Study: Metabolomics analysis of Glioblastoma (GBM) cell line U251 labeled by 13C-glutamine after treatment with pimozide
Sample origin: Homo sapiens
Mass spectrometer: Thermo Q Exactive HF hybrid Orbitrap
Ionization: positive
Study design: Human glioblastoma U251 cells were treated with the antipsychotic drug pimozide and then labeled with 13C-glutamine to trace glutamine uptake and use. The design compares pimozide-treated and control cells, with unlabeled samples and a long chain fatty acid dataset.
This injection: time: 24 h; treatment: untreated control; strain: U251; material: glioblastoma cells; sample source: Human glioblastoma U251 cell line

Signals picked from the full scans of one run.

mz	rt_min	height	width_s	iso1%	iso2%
854.938	6.95	2.8e5	2	-	-
556.920	6.95	2.8e5	3	-	-
64.855	6.95	2.0e5	4	-	-
541.951	6.95	4.9e5	11	-	-
378.068	6.95	4.8e5	3	-	-
580.070	6.95	2.6e5	1	-	-
566.055	6.95	2.6e5	1	-	-
812.893	6.95	2.4e5	5	-	-
405.976	6.96	1.1e6	13	-	-
282.096	6.96	1.0e6	3	-	-
337.987	6.96	9.2e5	15	-	-
498.069	6.96	8.5e5	4	-	-
364.052	6.96	6.2e5	4	-	-
840.922	6.96	4.6e5	8	-	-
431.085	6.96	3.2e5	2	-	-
87.044	6.96	2.7e5	2	-	-
433.142	6.96	2.2e5	2	-	-
758.921	6.96	7.9e5	11	-	-
148.034	6.96	5.8e5	3	-	-
537.194	6.96	5.8e5	2	-	-
691.935	6.96	1.7e5	9	-	-
656.941	6.96	2.9e5	4	-	-
662.905	6.97	4.9e5	9	-	-
310.958	6.97	2.1e5	3	-	-
86.060	6.97	2.6e5	1	-	-
580.902	6.97	3.2e5	5	-	-
188.999	6.97	3.0e5	3	-	-
717.919	6.97	2.2e5	2	-	-
574.940	6.97	2.1e5	2	-	-
744.907	6.97	5.3e5	5	-	-
826.908	6.97	4.7e5	2	-	-
527.935	6.97	3.1e5	3	-	-
474.963	6.97	3.0e5	3	-	-
724.928	6.97	2.8e5	2	-	-
488.978	6.97	2.6e5	2	-	-
174.984	6.98	3.3e5	6	-	-
160.968	6.98	2.1e5	1	-	-
609.936	6.98	2.9e5	2	-	-
642.926	6.98	2.3e5	3	-	-
445.932	6.98	2.3e5	1	-	-
151.048	6.99	1.1e6	4	-	-
173.029	6.99	1.1e6	3	-	-
588.956	6.99	2.9e5	5	-	-
663.951	6.99	2.5e5	3	-	-
91.980	6.99	7.8e5	14	-	-
256.987	6.99	6.3e5	11	-	-
697.941	6.99	3.2e5	2	-	-
718.967	6.99	5.7e5	10	-	-
786.952	6.99	4.9e5	10	-	-
92.981	6.99	2.6e5	2	-	-
800.968	6.99	2.3e5	5	-	-
110.027	6.99	4.3e5	3	-	-
159.967	6.99	3.4e5	10	-	-
676.919	7.00	1.0e6	11	9	-
345.043	7.00	2.6e5	2	-	-
303.981	7.00	2.4e5	2	-	-
515.007	7.00	4.7e5	8	-	-
377.945	7.00	4.6e5	11	-	-
661.473	7.00	2.2e5	2	-	-
664.996	7.00	2.1e5	6	-	-
61.955	7.00	1.8e5	10	-	-
323.973	7.00	1.1e6	12	32	-
512.916	7.00	9.0e5	11	-	-
153.991	7.00	7.5e5	3	-	-
459.948	7.00	6.8e5	9	-	-
555.965	7.00	5.0e5	11	-	-
228.955	7.00	4.9e5	10	-	-
519.115	7.00	3.8e5	2	-	-
347.049	7.00	3.1e5	2	-	-
61.957	7.00	2.3e5	9	-	-
78.383	7.00	2.0e5	8	-	-
453.159	7.00	7.0e5	2	-	-
270.002	7.00	6.6e5	9	-	-
176.079	7.00	1.4e5	3	-	-
235.993	7.00	1.4e5	2	-	-
259.027	7.00	2.9e5	2	-	-
153.090	7.00	2.5e5	2	-	-
195.054	7.01	1.1e6	3	-	-
437.112	7.01	8.0e5	2	-	-
451.127	7.01	5.8e5	2	-	-
524.069	7.01	4.1e5	2	-	-
338.989	7.01	3.0e5	2	-	-
369.124	7.01	9.7e5	2	-	-
400.018	7.01	9.3e5	3	-	-
550.011	7.01	7.8e5	3	-	-
130.050	7.01	5.8e5	3	-	-
592.056	7.01	5.4e5	3	-	-
660.042	7.01	4.3e5	2	-	-
273.043	7.01	3.8e5	2	-	-
714.011	7.01	3.7e5	3	-	-
623.951	7.01	3.7e5	5	-	-
362.021	7.01	3.2e5	2	-	-
277.057	7.01	2.9e5	2	-	-
327.014	7.01	2.8e5	1	-	-
294.034	7.01	2.4e5	1	-	-
587.102	7.01	1.5e5	2	-	-
147.076	7.01	9.6e5	3	-	-
473.963	7.01	9.1e5	11	-	-
582.994	7.01	7.6e5	10	-	-
632.010	7.01	5.8e5	3	-	-
